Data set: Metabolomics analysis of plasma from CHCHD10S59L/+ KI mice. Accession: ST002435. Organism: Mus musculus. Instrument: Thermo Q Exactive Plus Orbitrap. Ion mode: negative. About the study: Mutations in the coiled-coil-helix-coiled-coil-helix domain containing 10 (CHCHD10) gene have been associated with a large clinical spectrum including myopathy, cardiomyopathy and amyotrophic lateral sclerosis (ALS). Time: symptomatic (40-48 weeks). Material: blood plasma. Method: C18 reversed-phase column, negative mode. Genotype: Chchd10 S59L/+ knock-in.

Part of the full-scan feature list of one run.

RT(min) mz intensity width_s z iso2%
9.32 130.086 2.0e5 14 - -
9.32 349.130 1.9e5 3 - -
9.33 245.151 3.9e5 4 1 -
9.33 118.926 3.6e5 5 - -
9.33 146.960 4.8e5 42 - -
9.33 184.097 1.9e5 4 - -
9.35 238.072 7.6e5 3 - -
9.35 263.090 9.4e5 4 1 -
9.36 331.078 1.7e5 4 - -
9.37 214.145 1.1e6 4 1 -
9.37 308.112 3.7e5 3 1 -
9.37 331.097 2.6e5 4 1 -
9.38 167.035 2.4e5 5 - -
9.38 353.209 1.0e6 3 1 -
9.38 239.090 3.0e5 5 - -
9.39 298.130 6.0e5 5 - -
9.40 197.093 5.0e5 3 1 -
9.40 190.928 2.7e5 46 - -
9.42 306.102 3.6e5 5 - -
9.42 373.235 2.6e5 8 1 -
9.43 185.081 3.0e5 11 - -
9.43 171.102 2.1e5 5 - -
9.44 283.119 7.2e5 4 1 -
9.44 438.135 1.9e5 4 - -
9.44 369.204 7.3e5 3 - -
9.44 259.119 2.5e5 5 - -
9.44 273.089 2.0e5 8 - -
9.44 359.175 1.7e5 3 1 30
9.45 285.182 5.1e5 3 1 -
9.45 455.150 3.6e5 3 1 -
9.45 114.933 6.2e5 23 - -
9.45 118.926 3.6e5 8 - -
9.45 177.956 2.6e5 47 - -
9.45 391.201 2.2e5 5 1 31
9.45 336.105 2.2e5 3 - -
9.46 487.176 2.8e5 5 1 -
9.46 373.178 2.6e5 3 - -
9.46 433.256 7.9e5 4 1 5
9.46 322.128 4.7e5 3 1 -
9.46 402.233 4.5e5 4 1 -
9.48 365.086 6.3e5 3 1 -
9.48 231.087 4.3e5 4 1 -
9.48 156.102 3.7e5 10 1 -
9.48 157.011 2.8e5 61 - -
9.49 180.972 6.3e5 44 - -
9.49 200.092 5.3e5 10 1 -
9.50 230.082 2.9e5 3 - -
9.51 221.082 4.1e5 4 - -
9.51 329.123 3.7e5 4 1 -
9.52 211.097 2.8e5 17 - -
9.52 378.919 2.6e5 29 - -
9.53 299.162 8.2e5 4 1 -
9.53 323.198 1.7e5 3 1 -
9.54 213.963 8.1e5 16 1 -
9.54 92.025 2.2e5 2 - -
9.55 238.072 1.2e6 3 - -
9.55 216.124 2.2e5 3 - -
9.56 375.206 7.1e5 3 1 37
9.56 118.926 3.4e5 3 - -
9.56 471.181 8.6e5 3 1 -
9.56 453.223 4.0e5 2 1 -
9.56 244.155 3.7e5 2 - -
9.56 299.988 3.7e5 6 - -
9.56 339.229 3.0e5 3 - -
9.56 152.034 2.0e5 4 - -
9.57 257.101 4.9e5 3 - -
9.57 304.914 2.3e5 36 - -
9.57 104.953 2.1e5 44 - -
9.57 239.076 1.8e5 4 - -
9.57 234.004 2.1e5 4 - -
9.57 159.102 6.3e5 3 - -
9.57 110.975 4.8e5 7 - -
9.57 225.113 2.9e5 5 - -
9.57 168.102 2.5e5 4 - -
9.58 370.915 2.5e5 5 - -
9.58 108.020 2.4e5 5 - -
9.58 552.971 1.9e5 3 - -
9.59 366.972 8.5e5 6 1 -
9.59 92.025 4.1e5 4 1 -
9.59 434.960 3.6e5 5 - -
9.59 288.956 3.3e5 5 - -
9.59 244.028 3.2e5 9 - -
9.59 171.982 2.6e5 6 - -
9.59 245.103 1.9e5 5 - -
9.59 484.984 8.1e5 4 1 -
9.59 360.955 7.7e5 5 - -
9.59 311.112 2.6e5 4 - -
9.60 428.943 3.7e5 5 1 -
9.60 254.067 2.7e5 3 - -
9.61 268.156 4.7e5 4 - -
9.61 113.023 3.1e5 300 - -
9.61 193.050 1.8e5 4 - -
9.62 207.066 5.8e5 3 1 -
9.62 234.077 3.2e5 9 - -
9.62 310.932 4.7e5 37 - -
9.62 245.140 3.9e5 7 - -
9.62 143.107 6.9e5 2 1 -
9.63 242.944 1.1e6 44 - -
9.63 145.050 9.2e5 44 - -
9.63 96.968 1.8e5 2 - -
9.63 382.235 1.8e5 2 - -
9.63 255.085 3.3e5 3 - -
9.64 316.948 3.9e5 33 - -
9.65 192.928 2.6e5 6 - -
9.65 256.059 2.4e5 2 - -
9.65 324.047 2.2e5 2 - -
9.65 118.926 3.7e5 4 - -
9.65 486.212 2.6e5 3 1 -
9.66 248.961 6.8e5 37 - -
9.67 311.162 3.4e5 4 1 -
9.68 557.218 4.4e5 3 1 -
9.68 458.168 4.1e5 4 - -
9.68 272.054 3.1e5 5 - -
9.68 96.968 2.1e5 35 - -
9.69 287.023 3.9e5 5 - -
9.69 213.113 3.5e5 4 - -
9.69 313.177 2.5e5 4 - -
9.69 141.091 1.9e5 6 - -
9.69 361.190 1.1e6 3 1 31
9.69 253.106 3.0e5 4 - -
9.69 503.120 2.0e5 4 - -
9.70 435.131 1.1e6 3 - -
9.70 225.053 9.2e5 5 - -
9.70 114.933 6.9e5 29 - -
9.70 169.086 5.4e5 4 - -
9.70 324.055 3.5e5 5 - -
9.70 329.161 3.0e5 4 - -
9.70 325.214 2.9e5 3 1 -
9.70 293.041 2.6e5 5 - -
9.70 651.236 2.4e5 2 - -
9.70 190.104 2.4e5 2 - -
9.70 388.209 2.4e5 3 - -
9.70 496.102 2.3e5 3 - -
9.70 428.114 9.7e5 3 1 -
9.70 289.023 3.8e5 5 - -
9.70 245.056 2.9e5 5 - -
9.70 513.319 2.8e5 2 - -
9.70 304.026 2.8e5 5 - -
9.70 128.034 2.7e5 60 - -
9.70 123.080 2.7e5 4 - -
9.70 232.127 2.2e5 4 - -
9.70 175.097 2.1e5 19 - -
9.71 332.020 9.8e5 5 1 -
9.71 454.239 8.5e5 4 1 -
9.71 318.041 5.7e5 5 1 -
9.71 348.998 3.6e5 4 - -
9.71 210.113 3.1e5 6 - -
9.71 431.123 2.4e5 3 - -
9.71 375.203 1.9e5 2 - -
9.71 309.005 1.0e6 4 1 -
9.71 407.025 4.2e5 6 - -
9.71 255.073 2.9e5 5 - -
9.71 263.004 2.5e5 4 - -
9.71 638.201 2.1e5 2 - -
9.71 645.219 2.1e5 3 - -
9.71 457.123 2.0e5 3 - -
9.71 328.026 2.0e5 4 - -
9.71 181.050 2.0e5 5 - -
9.71 509.136 1.9e5 4 - -
9.71 197.082 1.8e5 6 - -
9.71 267.038 4.5e5 6 - -
9.71 436.135 2.5e5 3 - -
9.71 387.203 2.0e5 3 - -
9.71 421.172 1.9e5 3 - -
9.72 345.055 1.1e6 7 - -
9.72 269.036 2.2e5 5 - -
9.72 193.071 2.0e5 5 - -
9.72 256.119 1.8e5 6 - -
9.73 361.151 3.0e5 4 - -
9.73 400.008 2.2e5 5 - -
9.73 339.038 1.0e6 6 - -
9.73 118.926 3.9e5 11 - -
9.73 413.042 3.1e5 5 - -
9.73 343.188 3.0e5 10 - -
9.73 187.162 2.0e5 4 - -
9.73 212.002 1.8e5 7 - -
9.74 318.204 5.2e5 4 - -
9.74 117.918 5.8e5 48 - -
9.74 262.011 5.0e5 5 1 -
9.76 258.135 1.1e6 3 1 -
9.76 107.049 2.4e5 7 - -
9.77 299.162 3.4e5 9 - -
9.77 269.140 2.1e5 7 - -
9.77 289.166 1.8e5 4 - -
9.78 189.002 5.2e5 7 - -
9.78 188.010 7.5e5 7 - -
9.78 254.101 6.6e5 4 - -
9.78 353.209 6.1e5 4 1 -
9.79 154.022 5.1e5 12 - -
9.80 254.995 3.6e5 6 1 -
9.80 226.145 3.1e5 3 1 -
9.80 255.124 9.7e5 12 1 -
9.80 271.117 4.7e5 5 - -
9.80 162.055 3.4e5 3 - -
9.81 239.090 1.1e6 4 - -
9.81 259.119 7.3e5 4 - -
9.81 213.074 2.8e5 9 - -
9.81 189.113 2.1e5 4 - -
9.81 146.089 1.8e5 8 - -
9.81 339.104 2.0e5 3 1 -
